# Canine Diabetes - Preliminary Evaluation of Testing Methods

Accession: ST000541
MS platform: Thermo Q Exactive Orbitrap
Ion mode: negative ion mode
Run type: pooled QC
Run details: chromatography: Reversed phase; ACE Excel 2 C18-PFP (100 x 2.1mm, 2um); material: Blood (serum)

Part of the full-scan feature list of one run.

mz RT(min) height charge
116.7951 15.05 7.4e4 -
816.5312 15.06 4.3e4 -
881.6106 15.06 6.5e4 -
742.5393 15.06 3.8e4 -
117.0626 15.06 6.2e4 -
813.5846 15.06 3.8e4 -
875.5646 15.08 1.2e5 -
297.2430 15.08 7.3e4 1
299.2590 15.08 3.7e4 -
271.2277 15.09 1.3e5 -
116.8936 15.09 1.3e5 -
110.0440 15.11 3.6e4 -
173.0828 15.12 5.4e4 -
187.0623 15.12 5.0e4 -
146.0723 15.12 4.4e4 -
146.0359 15.12 3.9e4 -
269.2120 15.13 7.3e4 -
161.0830 15.14 3.7e4 -
91.0297 15.14 1.5e5 -
90.0093 15.14 1.3e5 -
104.0251 15.14 1.3e5 -
202.0732 15.14 5.2e4 -
140.0467 15.14 5.1e4 -
97.0405 15.14 5.1e4 -
177.0781 15.14 4.8e4 -
169.0519 15.14 4.6e4 -
96.0564 15.14 4.0e4 -
133.0406 15.14 4.0e4 -
116.8950 15.18 1.6e5 -
80.0249 15.18 5.6e4 -
155.0363 15.18 5.4e4 -
112.0517 15.18 4.1e4 -
214.0733 15.18 3.5e4 -
925.5090 15.19 1.1e5 -
116.7950 15.20 7.9e4 -
98.9389 15.21 1.8e5 -
117.0605 15.21 9.4e4 -
116.7982 15.21 5.5e4 -
792.5795 15.22 4.6e4 -
108.0567 15.24 4.3e4 -
131.0444 15.24 3.6e4 -
117.0605 15.25 4.3e4 -
798.5292 15.25 5.8e4 -
116.7978 15.25 4.2e4 -
116.9617 15.27 1.5e5 -
116.8935 15.28 1.3e5 -
166.0620 15.28 5.0e4 -
200.0938 15.28 4.5e4 -
171.0675 15.30 1.6e5 -
159.0675 15.30 1.5e5 -
186.0784 15.30 1.3e5 -
150.0671 15.30 1.2e5 -
155.0362 15.30 9.8e4 -
144.0565 15.30 8.3e4 -
184.0627 15.30 7.9e4 -
198.0783 15.30 7.6e4 -
121.0405 15.30 6.7e4 -
189.0781 15.30 6.3e4 -
202.0733 15.30 6.1e4 -
190.0734 15.30 6.1e4 -
173.0828 15.30 6.1e4 -
177.0782 15.30 5.7e4 -
173.0466 15.30 5.5e4 -
146.0723 15.30 5.2e4 -
146.0360 15.30 5.2e4 -
183.0675 15.30 5.2e4 -
170.0471 15.30 5.1e4 -
141.0207 15.30 5.1e4 -
160.0628 15.30 5.1e4 -
225.0892 15.30 5.0e4 -
210.0783 15.30 5.0e4 -
169.0518 15.30 4.9e4 -
160.0515 15.30 4.9e4 -
196.0626 15.30 4.8e4 -
182.0471 15.30 4.7e4 -
152.0464 15.30 4.5e4 -
108.0566 15.30 4.3e4 -
147.0310 15.30 4.2e4 -
214.0733 15.30 4.1e4 -
188.0577 15.30 3.8e4 -
228.0889 15.30 3.6e4 -
185.0829 15.30 3.5e4 -
116.7959 15.30 4.0e4 -
119.9330 15.32 5.6e4 -
164.0465 15.32 7.2e4 -
133.0406 15.32 5.9e4 -
213.0893 15.33 4.2e4 -
84.0279 15.34 3.9e4 -
112.9986 15.34 9.6e4 -
742.5378 15.34 3.6e4 -
792.5743 15.35 5.1e4 1
146.0550 15.36 5.1e4 -
225.0891 15.36 4.5e4 -
200.0939 15.36 4.1e4 -
135.0565 15.36 3.9e4 -
137.0467 15.36 3.7e4 -
116.7951 15.37 7.2e4 -
90.0093 15.37 1.7e5 -
104.0251 15.37 1.6e5 -
96.0564 15.37 5.1e4 -
